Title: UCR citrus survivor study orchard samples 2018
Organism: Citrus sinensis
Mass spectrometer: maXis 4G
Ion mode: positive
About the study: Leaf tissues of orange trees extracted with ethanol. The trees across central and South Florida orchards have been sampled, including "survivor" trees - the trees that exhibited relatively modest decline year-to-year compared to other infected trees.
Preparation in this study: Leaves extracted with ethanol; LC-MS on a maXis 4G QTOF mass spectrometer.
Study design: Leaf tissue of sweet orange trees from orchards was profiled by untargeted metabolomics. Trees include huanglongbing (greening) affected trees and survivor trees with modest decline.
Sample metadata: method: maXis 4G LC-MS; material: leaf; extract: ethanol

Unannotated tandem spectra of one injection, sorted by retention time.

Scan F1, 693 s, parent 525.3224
mz,intensity
203.0192,15
265.0827,85
266.0876,19
267.1000,28
281.0774,16
283.1089,12
285.1106,13
311.1431,9
506.4474,9
522.5942,17
523.2651,10
523.3353,16
523.6075,25
525.3221,100

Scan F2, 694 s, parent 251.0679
mz,intensity
93.0670,4
123.0392,8
125.0561,4
136.9725,4
156.0823,5
164.0794,5
165.0570,5
173.1274,5
174.1339,5
178.0904,5
189.0878,3
195.0634,12
207.9655,6
251.0698,100

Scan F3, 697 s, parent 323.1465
mz,intensity
173.0616,8
191.1680,7
213.0581,8
217.0473,7
222.0997,8
255.0620,9
261.8906,11
263.1356,8
264.1030,7
267.1578,7
271.0889,9
281.0760,45
285.1099,10
323.1458,100

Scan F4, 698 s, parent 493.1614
mz,intensity
81.0706,5
131.0507,6
135.0812,5
233.1044,6
237.1052,6
251.0655,23
252.1216,5
253.1066,5
265.0816,100
266.0882,16
267.0978,44
269.0828,6
285.1062,6
307.1075,5

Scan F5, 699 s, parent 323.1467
mz,intensity
95.0477,5
155.0774,5
179.0731,7
184.0530,5
228.0595,6
241.0477,11
255.0666,11
265.1069,7
271.1066,7
281.0800,13
297.1130,8
321.1229,6
321.2577,6
323.1480,100

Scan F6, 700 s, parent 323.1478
mz,intensity
183.0789,10
197.1024,8
213.0535,8
225.0905,18
241.0446,10
261.1899,8
269.0732,9
271.1024,10
281.0805,30
282.0796,12
285.1091,12
294.0759,8
299.0903,8
323.1453,100

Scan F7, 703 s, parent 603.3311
mz,intensity
81.0302,31
123.0419,13
125.0577,34
229.0419,8
243.1744,43
244.1745,8
278.1084,13
281.0817,18
281.1415,10
345.2433,100
346.2433,44
349.1418,30
363.2457,12
601.4883,9

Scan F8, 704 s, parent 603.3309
mz,intensity
81.0323,21
107.0836,14
125.0543,23
161.1353,15
229.0891,12
243.1688,20
281.0730,13
345.2383,100
346.2449,30
349.1415,48
361.2298,13
600.4570,19
601.4739,17
601.5225,14

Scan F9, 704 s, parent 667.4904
mz,intensity
81.0283,7
107.9078,6
125.0576,12
133.1011,7
137.0995,8
208.1069,8
243.1743,17
244.1733,9
338.1635,8
345.2404,100
346.2409,23
610.5170,7
664.4536,7
665.3395,6

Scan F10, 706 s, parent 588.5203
mz,intensity
95.0840,20
178.1047,20
211.0933,27
243.1716,53
257.2437,21
265.0917,31
270.2447,20
343.2247,25
345.2391,100
346.2482,43
349.1401,27
372.1041,24
571.5204,36
588.5266,61

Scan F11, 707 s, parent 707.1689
mz,intensity
223.0676,1
225.0451,1
276.2708,3
277.2671,2
297.0858,1
345.2499,1
355.0752,2
372.0987,1
373.1003,4
374.0951,1
447.1166,1
530.4944,1
577.5210,4
707.1695,100

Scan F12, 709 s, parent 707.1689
mz,intensity
81.0726,14
95.0842,8
123.0389,10
184.0809,8
276.2708,20
345.2361,8
369.1323,7
405.1393,8
530.4973,14
548.4975,9
577.5110,10
578.5184,15
705.3616,9
707.1705,100

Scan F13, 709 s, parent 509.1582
mz,intensity
105.0686,10
211.0709,10
229.0885,18
230.0885,13
251.0705,46
253.0704,12
256.2665,12
259.1124,10
265.0839,47
281.0784,100
281.1454,13
283.2617,10
507.1335,10
507.1760,70

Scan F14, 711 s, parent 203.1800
mz,intensity
81.0692,27
82.0723,15
95.0825,32
107.0838,33
110.1042,15
121.0987,16
123.1185,18
133.0997,18
139.9915,24
147.1153,43
162.9064,16
185.0637,32
186.1170,15
203.1809,100

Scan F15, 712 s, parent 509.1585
mz,intensity
195.0987,8
209.0784,9
251.0709,50
262.8170,6
265.0858,62
269.0837,21
281.0789,100
282.0894,15
291.1625,8
299.0902,18
300.0941,6
424.9561,7
507.1740,25
507.3267,8

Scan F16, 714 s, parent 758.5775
mz,intensity
184.8970,39
280.2612,22
306.3211,22
324.3271,34
335.1554,40
337.1520,25
339.1569,21
385.1947,22
551.5222,48
564.5380,40
568.5258,100
569.5298,60
582.5447,44
598.5451,53

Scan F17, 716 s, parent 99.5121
mz,intensity
78.9981,17
84.9448,17
88.0032,27
97.0112,100
98.0063,15

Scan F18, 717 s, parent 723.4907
mz,intensity
93.0702,8
135.1147,11
148.9955,51
262.2503,9
276.2594,10
415.2201,12
443.2532,11
597.4886,41
598.4917,16
599.5048,38
685.4631,12
710.5558,20
721.4796,100
723.5000,70

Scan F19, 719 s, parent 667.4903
mz,intensity
81.0356,19
125.0579,24
243.1738,64
244.1714,12
255.1165,11
261.1822,10
275.0869,11
325.2117,11
344.2358,15
345.2388,100
346.2449,26
349.1408,22
432.0913,12
665.3134,11

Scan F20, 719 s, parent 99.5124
mz,intensity
79.0012,18
83.9932,12
88.0063,56
89.0040,13
90.8931,6
97.0085,100
98.0069,35

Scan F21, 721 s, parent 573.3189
mz,intensity
81.0316,18
125.0570,17
243.1739,32
244.1777,13
262.2545,10
280.2674,12
345.2403,100
346.2414,25
349.1475,11
552.4988,31
553.4974,23
570.5204,34
571.4754,8
571.5222,12

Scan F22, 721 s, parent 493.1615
mz,intensity
93.0733,8
196.0353,11
218.9086,14
251.0699,43
265.0844,100
266.0908,27
267.1011,17
268.0814,10
275.1836,10
281.0981,8
330.8085,10
385.9872,10
491.3071,29
493.1618,26

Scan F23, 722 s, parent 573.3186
mz,intensity
81.0306,12
125.0568,17
243.1730,34
244.1728,10
281.2676,5
343.2279,5
345.2400,100
346.2419,17
349.1440,22
552.4954,24
570.5148,25
571.2691,7
571.4632,6
571.5103,13

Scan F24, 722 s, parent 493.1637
mz,intensity
163.1543,6
171.0484,7
178.9352,6
209.0809,7
219.0968,6
251.0702,30
265.0843,100
266.0893,18
267.1005,46
276.1757,6
307.1504,6
391.2097,6
491.3673,6
493.1688,7

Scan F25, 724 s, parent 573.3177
mz,intensity
81.0316,14
125.0575,24
183.1018,6
243.1704,18
244.1780,7
280.2682,12
345.2406,100
346.2448,28
349.1410,13
552.5009,16
553.5029,8
570.5074,43
571.2734,8
571.5071,25

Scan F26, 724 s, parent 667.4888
mz,intensity
81.0310,48
123.0802,14
167.0741,15
191.0773,13
197.0486,27
243.1730,49
345.2418,100
346.2423,27
349.1395,14
349.1546,17
366.1043,14
367.1762,20
393.1906,14
665.5363,15

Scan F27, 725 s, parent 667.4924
mz,intensity
81.0312,11
97.0634,8
125.0546,14
165.0564,8
209.0929,9
237.1079,10
243.0709,8
243.1735,28
278.2570,8
345.2439,100
346.2464,25
425.2299,10
441.2937,9
533.1531,12

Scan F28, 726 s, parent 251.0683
mz,intensity
85.1025,4
111.0428,4
116.9734,7
123.0425,13
123.0807,5
135.0671,5
182.8927,5
188.1100,6
193.9932,5
195.0713,5
217.8616,6
238.1199,4
239.8874,4
251.0681,100

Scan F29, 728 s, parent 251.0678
mz,intensity
80.9483,10
123.0839,5
128.0596,8
139.0342,6
171.1212,6
184.9305,3
191.0650,5
193.0908,8
194.0954,4
195.0714,11
209.0983,6
251.0661,100

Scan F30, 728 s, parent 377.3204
mz,intensity
95.0842,14
125.1346,15
155.1063,10
199.1474,18
201.0148,10
211.0707,10
215.0942,10
250.1385,12
251.1789,18
252.1855,14
271.1044,12
306.2492,11
313.1432,42
377.3156,100
